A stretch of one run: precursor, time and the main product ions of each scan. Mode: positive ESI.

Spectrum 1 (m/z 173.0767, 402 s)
173.0742:100 131.9281:41 149.9422:34 132.9579:24 132.0013:13 137.9659:13 155.9762:12 150.9681:11 131.9507:10 142.9663:10 153.9538:10 163.9693:10 155.9923:9 133.9243:8 97.9897:6 130.9638:6

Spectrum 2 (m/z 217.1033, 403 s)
217.1037:100 133.9261:15 194.9921:12 116.9830:11 137.0499:11 140.9970:10 157.0244:10 163.1461:9 165.0145:9 173.9849:9 177.0105:9 127.1462:8 176.9510:8 176.9703:8 193.9581:8 157.0627:8 192.2376:7 158.0059:7 155.9705:6 198.1578:6 199.9525:6 193.0722:4

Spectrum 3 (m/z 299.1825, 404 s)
299.1806:100 245.1827:16 104.9903:14 279.2412:13 105.0304:12 293.1712:12 136.9271:11 196.9702:11 283.1399:11 120.0233:11 139.1042:11 228.8632:11 224.1000:10 242.7627:10 88.0738:10 220.9778:9 297.2487:9 265.0607:9 158.8759:8 173.9391:8 227.1981:8 263.1696:8 142.0021:7 275.1158:7 296.9870:7 200.9740:7 229.0673:7 264.9461:7

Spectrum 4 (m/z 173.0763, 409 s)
173.0774:100 145.0985:8 90.9031:7 128.9981:7 113.9326:6 151.9369:5 131.9238:5 149.9924:5 131.9979:5 132.9539:5 150.0104:5 150.9701:5 149.9372:4

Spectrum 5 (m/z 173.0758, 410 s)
173.0778:100 131.9213:23 149.9522:15 132.0015:9 133.9259:8 150.9480:7

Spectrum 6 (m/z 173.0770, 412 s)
173.0751:100 149.9412:38 141.0224:16 151.0197:15 131.9987:12 150.0113:11 131.9291:9 132.1058:8 155.0850:7 132.8844:7 116.9603:6 151.9351:5 90.9400:4

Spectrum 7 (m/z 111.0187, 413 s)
87.0017:100 99.0134:49 88.0048:41 105.0108:22 109.0197:21 96.0077:20 97.0274:20 89.0157:12 106.0149:12 100.0090:9 80.0057:9 97.0085:8 82.9956:8 99.9449:7

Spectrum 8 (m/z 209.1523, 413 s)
209.1538:100 143.9926:22 151.0708:16 197.0839:13 149.0530:13 185.9854:12 188.0686:12 193.1226:12 162.0040:11 177.1035:11 150.0759:10 153.0801:10 186.9815:10 194.0870:10 126.0315:10 92.0541:8 166.9762:8 172.0627:8 166.1143:8 167.9700:8 170.0160:8 135.0627:7 137.0562:7 167.0133:7 125.9824:7 144.9971:6 84.9577:6

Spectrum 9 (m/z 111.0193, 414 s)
87.0028:100 99.0121:29 77.9978:26 96.0067:25 78.9979:21 83.9940:12 97.0072:8 98.0211:7 90.9986:7 100.0149:7 98.0003:5 88.0220:5 78.9289:4 88.0013:3 90.9399:3

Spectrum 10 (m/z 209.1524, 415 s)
209.1532:100 149.0632:23 84.0572:15 152.0813:14 172.0428:13 125.9855:12 143.9855:12 186.0191:12 141.0448:11 146.9957:11 205.9820:11 185.0754:10 168.0735:10 105.0545:9 128.9869:9 202.9735:9 203.0338:9 133.1030:8 166.9779:8 179.1062:8 194.0783:7 196.7879:7 162.9922:7 175.0179:4

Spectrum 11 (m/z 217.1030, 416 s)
217.0999:100 135.9237:11 207.0860:11 185.0806:9 199.1378:9 151.0838:9 140.9900:8 192.9642:8 209.0884:8 193.9729:8 173.9776:7 181.0244:7 97.9928:7 133.9256:6 166.9812:6 135.9651:6 177.0803:6 175.9843:5 211.9841:4

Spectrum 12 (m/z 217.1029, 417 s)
217.1037:100 133.9232:18 174.9549:17 139.9848:15 191.9743:9 98.9843:9 118.9211:9 150.9739:9 188.0844:9 157.0200:8 192.9704:7 158.1141:6 194.9502:6 158.8803:6 195.9605:6 132.9686:6 128.9873:5 140.9575:5

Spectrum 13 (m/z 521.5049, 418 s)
498.4856:100 507.4997:35 489.4881:24 395.4837:17 287.9811:15 295.0279:14 498.9609:13 439.9395:11 341.9306:11 451.1356:11 489.9517:11 505.4979:11 499.1771:10 362.8366:10 438.1326:10 465.1314:10 498.4389:10 271.9586:10 489.0315:10 366.9328:9 516.9924:9 386.9771:9 186.0576:9 330.9612:9 378.9322:9 464.8195:9 205.0651:8 327.0733:8

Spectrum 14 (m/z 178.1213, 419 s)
178.1202:100 119.0458:14 128.9864:13 144.0460:11 136.9586:9 136.0847:8 137.9652:7 159.0066:7 165.0023:7 101.9501:7 159.9667:6 98.9764:6 151.1176:6 135.9258:5 153.9777:3

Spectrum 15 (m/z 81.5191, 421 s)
79.0160:100 76.5148:34 79.5178:19

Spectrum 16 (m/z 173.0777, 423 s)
173.0762:100 149.9432:12 118.9674:12 167.0115:11 117.0639:9 130.9324:8 131.9289:8 155.9751:8 159.9399:8 132.0014:7 166.9435:6

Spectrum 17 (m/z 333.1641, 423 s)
333.1670:100 277.0970:20 278.1491:19 127.1119:16 207.0647:16 231.0747:15 257.0760:13 277.9557:12 224.0522:12 314.0833:12 329.1030:11 308.9757:11 218.0296:10 153.9242:10 284.9370:10 331.2327:9 225.0571:9 89.0553:9 236.9590:9 314.2791:9 317.0222:9 325.1035:9 156.9474:7 188.1107:7 239.0529:7 290.9551:7 315.1287:7

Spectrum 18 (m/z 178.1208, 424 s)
178.1215:100 119.0483:29 157.0155:17 98.9748:14 159.0029:13 165.0030:10 171.0076:10

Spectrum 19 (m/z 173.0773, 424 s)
173.0751:100 131.9281:37 132.0042:19 149.0235:15 131.9511:13 156.0013:12 133.9253:10 149.9396:10 149.9592:10 112.0865:8 132.9560:8 146.9954:8 118.0870:8 117.9458:7 131.9059:7

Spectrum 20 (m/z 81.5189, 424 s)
79.0172:100 76.5160:14

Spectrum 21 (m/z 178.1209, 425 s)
178.1198:100 113.0063:11 118.9655:10 137.0569:9 94.8935:7 159.0059:7 76.9254:6 131.0775:6 159.9999:6 154.9352:6

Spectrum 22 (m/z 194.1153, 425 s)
194.1131:100 135.0431:27 152.9428:17 128.0617:16 109.0764:14 89.0550:13 168.9441:13 169.9870:13 191.0698:13 172.0571:12 137.9627:11 107.0825:11 130.9969:10 138.9044:10 181.0755:9 131.0827:8 182.0148:8 173.0302:8

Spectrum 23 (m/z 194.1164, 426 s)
194.1148:100 171.9877:18 135.0387:11 146.0158:9 141.9672:8 143.9629:7 177.0571:7 167.0160:7 83.0214:6 142.9866:6

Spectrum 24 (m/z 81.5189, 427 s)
79.0168:100 76.5127:17

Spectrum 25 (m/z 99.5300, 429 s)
87.0012:100 76.9987:39 97.0084:39 82.9951:35 88.0005:25

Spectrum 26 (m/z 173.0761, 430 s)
173.0770:100 149.9383:16 132.0005:11 148.9748:9 128.0747:9 131.9281:9 159.0649:9 100.9498:8 132.0693:8 115.8554:7 131.9752:7 150.0129:7 137.9623:6 151.9339:6 131.9459:6 130.9328:5 141.9642:5

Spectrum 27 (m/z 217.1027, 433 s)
217.1015:100 139.9993:12 80.9460:7 113.9354:7 153.0238:7 174.9509:7 171.9022:7 191.9999:7 121.0622:7 138.9658:6 132.9572:6 163.0330:6 194.9792:5 150.9646:5 95.0447:5 143.9539:5 170.8927:5 142.0169:4 174.9934:4 118.9194:4 74.9292:3 192.9811:3

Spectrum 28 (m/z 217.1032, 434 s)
217.1037:100 123.0715:11 151.9777:11 133.9282:10 176.9783:9 192.9607:8 135.9267:8 192.9782:8 117.0689:7 159.0089:7 132.0515:7 174.9580:7 106.0238:6 155.9734:6 156.9557:6 193.0091:6 116.9992:6 179.9525:5 129.0204:3

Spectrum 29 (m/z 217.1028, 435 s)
217.1023:100 199.9750:12 114.9495:9 159.0089:9 133.9275:8 152.9696:7 176.9709:7 128.9857:7 193.0208:6 195.0290:6 174.9666:6 135.9244:6 149.0110:6 192.9637:6 137.9637:5 177.0610:5 200.0970:5 176.9492:5 194.9844:5 206.1896:5 174.9483:5 177.0051:5 156.9743:5 175.9555:4 157.0147:4 98.9737:3 213.0233:3 149.0423:3

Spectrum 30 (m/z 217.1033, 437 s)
217.1015:100 133.9243:13 153.9706:12 98.9721:11 176.9531:10 149.0103:7 158.0141:7 173.9877:7 135.9217:7 174.9880:7 192.0119:7 204.0567:7 147.9866:6 116.9808:6 159.0108:6 192.9754:6 150.9648:5 195.0124:5 176.0215:4 132.9242:4 151.9354:3

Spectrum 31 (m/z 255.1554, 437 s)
255.1553:100 188.9420:16 106.0639:16 230.9483:13 210.0871:13 98.9769:12 204.0103:12 144.9741:10 237.0939:10 142.9510:10 151.1477:10 212.9956:10 231.0260:9 82.9384:6 153.9357:6 231.0899:6 195.1305:5

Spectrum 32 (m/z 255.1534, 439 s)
255.1573:100 132.9586:31 191.9727:18 195.1397:17 206.0104:12 198.0189:11 164.0863:10 173.9600:10 191.1778:9 90.9474:8 116.1093:8 116.9897:8 158.0103:8 175.0239:8 239.1427:8 150.9674:8 215.9872:7 214.9907:7 158.9490:5 129.9007:5 245.0838:5

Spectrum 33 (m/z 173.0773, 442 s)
173.0769:100 131.9294:19 131.9995:14 137.0509:11 155.9704:11 142.9514:8 149.9606:8 126.9595:7 112.9303:7 170.9123:7 88.9511:6 150.9352:6 108.9881:6 153.9581:6 170.0117:6 149.9392:6 150.0131:5 149.9834:4 148.9256:3

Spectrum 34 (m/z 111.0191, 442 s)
87.0030:100 99.0120:62 88.0040:61 97.0058:48 79.0164:41 78.9992:30 98.0176:30 100.0089:28 96.0084:28 82.9968:22 79.0301:16 79.9945:16 99.9429:16 88.9984:15 77.9976:14 101.0410:14 106.0144:13 82.0198:12 94.0258:12 109.0201:10

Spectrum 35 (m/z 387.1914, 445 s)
331.1275:100 175.0141:100 387.1942:90 275.0605:26 231.0746:21 249.9888:18 385.2374:18 160.9910:16 229.0985:15 230.9430:14 176.0286:14 235.8580:13 315.0056:13 324.9808:13 333.1401:13 184.9459:12 380.8549:12 162.9942:11 236.9311:11 265.0178:11 223.0624:11 363.8687:11 139.0093:10 332.1405:9 83.0473:9 281.1799:9 302.9224:9 124.9872:8

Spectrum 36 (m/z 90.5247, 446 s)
87.0026:100 88.0217:64 79.0183:48 88.0033:24 78.9975:19 89.0041:11 75.0101:4

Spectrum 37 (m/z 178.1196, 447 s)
178.1211:100 119.0494:25 154.0755:9 176.0394:8 122.0308:8 137.9234:7 121.0837:7 149.0575:6

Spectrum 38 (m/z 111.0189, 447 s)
97.0083:100 77.9987:50 87.0019:29 99.0145:23 78.9967:19 109.0284:19 98.0015:17 87.9951:16 107.0163:16 79.9954:15 88.0214:15 88.9477:12 100.0115:12 99.9430:10 91.9842:6

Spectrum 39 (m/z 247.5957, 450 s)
245.0926:100 236.0857:94 227.0822:45 169.0513:32 178.0546:25 135.0799:16 107.0856:13 214.0739:12 156.0431:11 140.9826:9 177.0875:8 119.0824:8 155.0009:6 238.0874:5 136.0178:4 161.0670:4 206.0740:4 124.0862:4 206.0602:4 209.0473:4 233.0538:4 141.0275:4 166.9983:4 240.9813:4 133.0988:4 150.0411:4 203.0286:4 108.0863:4

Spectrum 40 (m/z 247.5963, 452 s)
245.0940:100 135.0790:36 169.0499:35 236.0847:25 140.9876:22 227.0847:20 227.0532:16 160.0470:15 107.0791:13 176.8963:13 212.1378:12 124.0316:11 124.0880:10 206.1362:10 98.9759:9 237.0919:9 137.0020:9 160.0306:9 136.0814:8 208.0106:8 99.0453:8 136.9851:8 221.1463:8 147.0348:8 223.0419:8 235.1428:8 158.9438:8 215.0300:8

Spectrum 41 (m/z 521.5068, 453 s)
498.4925:100 507.4917:31 479.2548:23 509.9967:22 291.1971:21 175.0019:19 470.0916:19 461.9603:18 509.7896:18 479.0124:17 172.9666:17 445.5190:17 481.1689:16 436.9723:16 274.1035:15 311.1641:15 498.9686:15 312.0965:15 437.2022:15 442.6663:15 252.9832:14 259.9328:14 212.0295:14 386.8093:14 495.9035:14 441.4311:13 489.5002:13 136.9739:13

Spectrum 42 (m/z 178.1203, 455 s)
178.1217:100 119.0472:13 164.0014:7 118.9992:6 149.0189:6 146.9930:6 159.0072:6 149.0548:5 144.0305:5 92.9380:4

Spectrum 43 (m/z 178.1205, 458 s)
178.1207:100 119.0475:11 142.9917:10 98.9732:9 160.0714:9 154.9296:8 155.9302:8 116.9780:7 146.9886:7 153.9318:6 159.9901:6 171.9488:6 140.9950:5 91.0393:5

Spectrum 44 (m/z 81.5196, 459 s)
79.0166:100

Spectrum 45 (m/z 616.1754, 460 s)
616.1835:100 557.1618:82 498.1420:49 499.1441:26 558.1670:21 368.9398:20 497.5384:19 517.0997:16 579.6256:16 439.1414:16 496.1505:15 537.2868:15 558.1478:15 314.8636:14 485.1770:14 461.0880:14 610.3446:14 277.1444:13 287.8390:13 396.0862:13 422.8143:13 529.2897:13 614.3276:13 209.9276:13 299.7583:13 251.0269:12 256.8313:12 436.1822:12

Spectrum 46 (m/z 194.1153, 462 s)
194.1164:100 135.0441:31 133.9327:28 170.0119:14 177.0092:14 152.9467:13 134.0123:12 149.0128:11 171.9545:11 115.9417:11 131.0834:11 130.0177:10 172.9718:9 113.9621:8 118.9743:7 171.9906:7 169.9238:5

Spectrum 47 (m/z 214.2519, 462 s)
214.2493:100 132.9581:32 191.9724:26 131.9299:21 209.0953:18 85.0992:17 195.1321:12 209.9710:12 133.9277:12 190.0722:11 173.9451:11 98.9647:10 129.9691:10 172.9245:10 140.9983:10 185.1660:10 186.0990:9 143.0895:8 90.9473:8 130.9666:8 142.9493:8 173.9629:8 197.8992:8 149.9414:8 133.0870:7 150.8999:6 172.0647:6 191.0886:6

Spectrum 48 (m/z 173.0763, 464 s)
173.0760:100 131.9298:11 149.9381:10 132.0290:8 104.0051:7 130.0625:7 131.9984:5 102.0220:5 141.0194:5 122.9888:4 163.9815:4 167.9627:3 103.9162:3

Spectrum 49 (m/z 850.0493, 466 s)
808.0038:100 437.1942:50 850.0518:35 808.9948:27 438.1918:16 563.9639:11 675.9710:11 114.0747:10 397.4873:10 318.9237:8 443.9154:8 225.0890:7 236.1432:7 621.3130:7 104.1040:7 750.0399:7 146.0014:7 239.9392:7 572.2831:7 660.1792:7 210.9621:7 245.9356:7 718.9663:7 786.9948:7 169.1168:6 184.0720:6 194.9849:6 271.9358:6

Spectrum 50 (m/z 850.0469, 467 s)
437.1926:100 808.0001:29 438.1940:20 850.0449:16 675.9739:5 808.9896:5 439.1960:3 210.9158:3 303.1142:3 543.9547:3 348.9693:2 86.0975:2 806.9527:2 243.9393:2 195.0415:2 247.0575:2 340.1116:2 767.8896:2 440.1995:2 555.6246:2 233.0794:2 270.1065:2 348.1674:2 398.0973:2 807.7877:2 212.1010:2 568.7310:2 756.0458:2

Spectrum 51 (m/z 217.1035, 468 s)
217.1043:100 135.9242:26 151.9398:25 133.9309:16 174.9572:14 97.9963:12 149.9817:12 192.9689:11 200.0905:11 143.9882:10 169.9828:10 135.0023:8 112.9179:7 158.0101:7 195.0124:6 132.8872:5 175.9135:5 175.9504:5 140.0045:4 122.0541:4

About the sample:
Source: Mus musculus
Acquired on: maXis
Sample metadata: health: autism spectrum disorder model
Title: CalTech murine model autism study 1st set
